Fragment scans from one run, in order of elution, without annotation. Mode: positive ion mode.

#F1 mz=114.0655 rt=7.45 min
114.0653  100; 99.9815  22; 110.4787  14; 101.4902  12

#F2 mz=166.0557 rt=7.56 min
120.0559  100; 166.0590  36; 103.0310  19; 121.0595  8; 125.0568  5; 148.0440  4

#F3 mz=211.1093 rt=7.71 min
211.1090  100; 86.0745  12; 183.1194  10; 154.0471  8; 148.9714  7; 149.0299  6; 165.1064  6; 114.0657  5; 98.0357  5; 169.0747  4; 152.0414  4; 165.0338  3

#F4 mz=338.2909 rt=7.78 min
338.2901  100; 321.2662  21; 303.2632  19; 83.0664  19; 121.0774  9; 111.0946  9; 97.0794  8; 142.0980  7; 167.1554  7; 84.0229  7; 184.1409  7; 114.0687  6; 125.0710  6; 251.1940  6; 100.0546  5; 156.1110  5; 268.2228  5; 149.1105  4; 265.2133  4; 221.1850  4; 107.0635  4; 241.2139  4

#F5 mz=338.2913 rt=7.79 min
338.2935  100; 321.2653  37; 83.0661  33; 137.1096  23; 97.0812  16; 111.0894  13; 296.2501  13; 95.0743  12; 198.1545  12; 79.0341  11; 304.2723  11; 112.0631  10; 107.0658  10; 251.1878  10; 218.8385  10; 139.0917  9; 149.0689  9; 113.1141  8; 241.0874  8; 123.0903  8; 286.1095  8; 84.0291  8

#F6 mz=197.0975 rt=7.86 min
197.0992  100; 169.1037  34; 98.0379  11; 120.0672  9; 147.0887  8; 171.1277  8; 152.0858  7; 86.0697  7

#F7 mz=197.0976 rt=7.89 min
197.0980  100; 97.0821  12; 110.0802  11; 122.0891  10; 147.0829  10; 186.9869  9; 112.0924  9; 170.1107  8; 181.1063  7

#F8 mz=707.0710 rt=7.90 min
707.0692  100; 223.0325  7; 225.0138  6; 355.0218  4; 449.0491  4; 299.0198  4; 224.0325  3; 357.0220  3; 372.0553  3; 447.0633  3; 283.9919  3; 371.0540  3; 300.0200  3; 373.0427  3; 226.0115  3; 285.9606  3; 267.0674  2; 429.0223  2; 118.9819  2; 279.9373  2; 374.0405  2; 235.1695  2

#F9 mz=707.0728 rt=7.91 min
707.0699  100; 357.0159  5; 223.0314  5; 372.0524  4; 373.0464  3; 429.0301  3; 225.0125  3; 300.0178  3; 374.0418  2; 286.9648  2; 284.9695  2; 301.0214  2; 355.0144  2; 299.0386  2; 431.0239  2; 371.0530  2; 226.0195  2; 233.0975  1; 432.0148  1; 430.0346  1; 448.0438  1; 297.0561  1

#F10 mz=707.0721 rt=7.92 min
707.0703  100; 225.0240  4; 300.0181  3; 301.0157  3; 447.0505  3; 223.0253  3; 359.9793  2; 371.0532  2; 373.0477  2; 227.0136  2; 355.0099  2; 356.0143  2; 224.0278  2; 358.9835  2; 167.0140  2; 226.0157  2; 297.0365  2; 302.0155  2; 357.0192  2; 299.0183  2; 283.0056  2; 432.0305  1

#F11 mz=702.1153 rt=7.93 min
299.0186  100; 429.0262  94; 371.0503  69; 372.0534  67; 225.0128  65; 445.0519  59; 223.0299  51; 284.9682  49; 355.0188  48; 297.0377  46; 167.0274  42; 373.0493  28; 266.9650  23; 281.0146  23; 430.0238  22; 431.0371  21; 300.0170  19; 301.0087  18; 226.9867  17; 286.9658  17; 356.0197  17; 288.9857  17

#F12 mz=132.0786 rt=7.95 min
86.0781  100; 132.0809  14; 111.9970  13; 115.9475  12; 87.9867  10; 97.9850  8

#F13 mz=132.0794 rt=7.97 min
86.0771  100; 132.0795  19; 110.9997  10; 116.0495  8; 117.9320  6; 92.9417  5; 76.9842  4

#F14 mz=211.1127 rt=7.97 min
121.0112  100; 86.0786  97; 155.1311  69; 79.0334  66; 98.0393  57; 151.0808  54; 171.0525  46

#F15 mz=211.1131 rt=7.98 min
211.1123  100; 154.0487  15; 136.0983  12; 86.0773  11; 121.0637  9; 195.0498  9; 184.1395  8; 98.0397  7; 114.0676  7; 151.1240  6; 109.0809  6; 209.1039  6

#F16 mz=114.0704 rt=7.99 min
114.0710  100; 114.0466  14; 113.0540  11

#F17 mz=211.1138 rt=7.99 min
211.1127  100; 138.1021  11; 87.0793  10; 154.0468  7; 170.1648  7; 136.1013  6; 86.0772  5; 139.1022  4

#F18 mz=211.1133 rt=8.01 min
211.1169  100; 98.0387  18; 183.1249  15; 138.1039  13; 151.0615  10; 155.1271  8; 137.1074  8; 142.9762  6; 114.0733  6; 136.1073  6

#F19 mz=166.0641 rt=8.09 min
120.0596  100; 166.0617  28; 103.0362  12; 109.0605  7; 148.0648  4

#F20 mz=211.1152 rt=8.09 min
211.1147  100; 86.0740  19; 137.0480  15; 155.1334  13; 185.1371  12; 124.0640  10; 123.0590  9

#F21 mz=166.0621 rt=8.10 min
120.0604  100; 166.0631  67; 149.0377  15; 123.0712  9; 131.0276  7; 125.9422  5; 125.9661  4

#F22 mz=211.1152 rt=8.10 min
211.1136  100; 86.0768  13; 93.0546  5

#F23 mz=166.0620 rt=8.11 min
120.0600  100; 103.0356  12; 107.0441  10; 125.0609  8; 121.0648  6; 125.9443  6; 124.0664  5

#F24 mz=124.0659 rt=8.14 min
124.0650  100; 79.0348  5

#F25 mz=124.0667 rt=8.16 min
124.0666  100; 106.0587  11

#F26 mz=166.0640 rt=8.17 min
120.0603  100; 149.0386  22; 166.0613  22; 124.0660  19; 121.0644  10; 120.1234  5

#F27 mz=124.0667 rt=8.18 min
124.0657  100; 106.0529  10; 83.0445  6; 112.9323  5; 105.0554  5; 82.0473  4; 78.0163  2

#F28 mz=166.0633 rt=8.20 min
120.0624  100; 166.0647  45; 131.0288  10; 103.0321  9; 124.0645  8; 125.0772  5; 147.0643  4

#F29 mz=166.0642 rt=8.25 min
120.0615  100; 166.0669  38; 131.0290  10; 121.0617  10; 120.1559  9; 124.0555  6; 125.0589  5; 79.0370  5; 94.0109  5; 131.1332  4

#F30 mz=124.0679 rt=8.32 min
124.0684  100; 119.0541  5

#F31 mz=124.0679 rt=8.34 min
124.0685  100; 106.0548  12; 107.0600  4; 115.9468  4; 84.0250  4; 83.0375  3

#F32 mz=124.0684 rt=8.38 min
124.0683  100; 83.0455  15; 115.9489  5; 106.0520  4

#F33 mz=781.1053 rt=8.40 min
781.1048  100; 371.0588  16; 355.0320  11; 299.0312  10; 225.0172  9; 301.0253  9; 373.0607  8; 223.0382  7; 372.0623  6; 286.9789  5; 226.0167  5; 448.0759  5; 283.0021  5; 446.0784  5; 300.0251  4; 167.0366  4; 285.9767  4; 284.9783  4; 357.0366  4; 267.9764  4; 358.9920  4; 447.0754  4

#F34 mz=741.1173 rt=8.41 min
299.0302  100; 358.9911  41; 414.9918  31; 300.0294  26; 225.0175  26; 167.0350  23; 503.0557  17; 239.0666  15; 301.0272  15; 344.9414  14; 429.0418  14; 355.0335  14; 281.0188  12; 282.9982  12; 504.0577  11; 415.9926  11; 149.0241  10; 284.0001  9; 356.0304  9; 505.0504  8; 266.9735  8; 342.9613  7

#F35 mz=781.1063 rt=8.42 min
781.1078  100; 373.0630  8; 372.0639  8; 371.0600  8; 356.0301  7; 225.0234  7; 300.0295  6; 446.0764  5; 223.0406  5; 297.0515  4; 357.0327  4; 301.0297  4; 285.9807  3; 284.9773  3; 226.0188  3; 355.0369  3; 430.0645  3; 431.0389  3; 359.0246  3; 302.9939  2; 447.0687  2; 448.0661  2

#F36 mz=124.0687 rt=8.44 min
124.0698  100; 100.9320  6; 107.0443  4

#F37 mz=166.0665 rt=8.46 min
120.0622  100; 103.0371  28; 83.0428  12; 107.0344  10; 150.1026  9; 124.0772  9; 125.0883  9; 84.0378  8; 125.0636  7

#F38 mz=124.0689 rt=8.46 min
124.0684  100; 106.0571  14; 83.0419  9

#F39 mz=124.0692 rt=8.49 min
124.0679  100; 83.0456  13; 106.0565  12; 107.0563  8; 79.0383  8; 82.0438  5

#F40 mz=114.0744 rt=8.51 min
114.0726  100; 97.0631  10

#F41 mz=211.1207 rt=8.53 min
211.1197  100; 98.0433  34; 154.0555  9; 97.0333  8; 97.0478  8; 83.0753  8; 86.0789  8; 142.1057  8; 114.0730  5; 147.0257  5; 183.1249  5

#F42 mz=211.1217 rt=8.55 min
211.1220  100; 86.0797  14; 166.1022  7; 150.0825  6; 98.0444  5; 114.0753  4; 152.0604  4; 89.0419  3; 98.9045  3; 179.0701  3; 182.0787  3; 171.1678  3; 183.1198  3; 138.1085  2

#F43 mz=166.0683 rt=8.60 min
120.0646  100; 166.0660  33; 131.0370  12; 139.0203  7; 124.0686  7; 151.0739  7; 80.9326  5; 93.0527  5; 139.1035  4; 107.0395  4

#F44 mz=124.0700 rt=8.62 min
124.0705  100; 106.0582  14; 107.0400  4

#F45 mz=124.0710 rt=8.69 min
124.0712  100; 81.0554  6; 105.0565  6; 83.0459  4; 106.0549  3

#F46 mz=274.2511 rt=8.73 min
274.2497  100; 106.0682  14; 222.9864  7; 150.1218  6; 272.2333  5

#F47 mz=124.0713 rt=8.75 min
124.0713  100; 84.0296  5; 95.0329  4; 83.0413  4; 106.0571  4

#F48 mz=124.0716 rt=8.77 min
124.0716  100; 107.0617  4; 112.0293  4; 83.0429  3

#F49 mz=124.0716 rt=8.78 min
124.0708  100; 83.0452  9; 106.0562  4

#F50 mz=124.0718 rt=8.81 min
124.0711  100; 106.0598  9; 80.0409  5; 82.0487  5

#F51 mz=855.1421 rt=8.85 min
855.1414  100; 373.0730  17; 355.0429  17; 371.0691  16; 372.0777  15; 223.0466  13; 429.0556  13; 446.0892  12; 299.0432  10; 284.9864  10; 297.0579  10; 357.0419  10; 225.0253  10; 447.0769  9; 445.0860  9; 356.0355  8; 358.9974  8; 430.0599  7; 167.0405  7; 300.0377  6; 360.0036  5; 302.0386  5

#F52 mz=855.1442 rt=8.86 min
855.1421  100; 371.0744  28; 373.0683  16; 372.0742  15; 299.0392  11; 355.0469  11; 300.0388  10; 447.0897  10; 223.0443  10; 225.0275  9; 446.0869  8; 357.0420  7; 224.0429  6; 301.0311  6; 361.0005  6; 429.0555  6; 356.0468  6; 445.0882  5; 375.0369  5; 284.9858  5; 359.0082  5; 374.0680  5

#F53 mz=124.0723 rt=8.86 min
124.0708  100; 78.0200  5; 105.0504  4; 83.0477  4; 106.0596  3; 107.0618  3

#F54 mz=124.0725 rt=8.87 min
124.0723  100; 106.0602  5; 96.0304  3

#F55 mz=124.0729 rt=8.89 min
124.0713  100; 106.0581  13; 83.0494  5

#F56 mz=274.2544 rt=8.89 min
88.0606  100; 230.1237  73; 102.0812  63; 271.9785  42

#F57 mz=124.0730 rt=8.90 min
124.0729  100; 83.0497  11; 82.0523  9; 106.0566  6

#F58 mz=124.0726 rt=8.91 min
124.0729  100; 124.0235  10; 123.0823  4; 123.0443  3

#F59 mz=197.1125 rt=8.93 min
197.1137  100; 81.0555  13; 77.0263  12; 100.0626  11; 169.1165  11; 91.0408  11; 153.0505  11; 153.1256  11; 155.9206  10; 121.0727  10; 154.0576  10; 95.0739  9; 165.0322  8; 93.0564  8; 124.0985  7; 120.0622  6; 123.0585  4

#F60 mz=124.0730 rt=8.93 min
124.0721  100; 106.0601  10; 95.0498  5

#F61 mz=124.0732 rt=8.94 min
124.0732  100; 109.0797  8; 83.0481  6

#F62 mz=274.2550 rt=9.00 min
274.2531  100; 168.0420  10; 257.2448  10; 202.0737  7; 248.1030  6

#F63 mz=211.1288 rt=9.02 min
211.1300  100; 86.0828  18; 183.1357  14; 86.0985  10; 151.0975  9; 194.0930  8; 98.0448  8; 181.1172  8; 135.1245  8; 136.0963  7; 166.1071  7; 170.1786  7; 155.1374  6

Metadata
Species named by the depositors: Homo sapiens
Acquired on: maXis
Sample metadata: method: C18 reverse phase, positive ESI, maXis Impact HD; extract: SPE, 100% methanol elution; setting: aerobic; medium: tryptic soy broth; strain: Staphylococcus epidermidis NIHLM023; material: culture supernatant
Project: HMP cultures full set
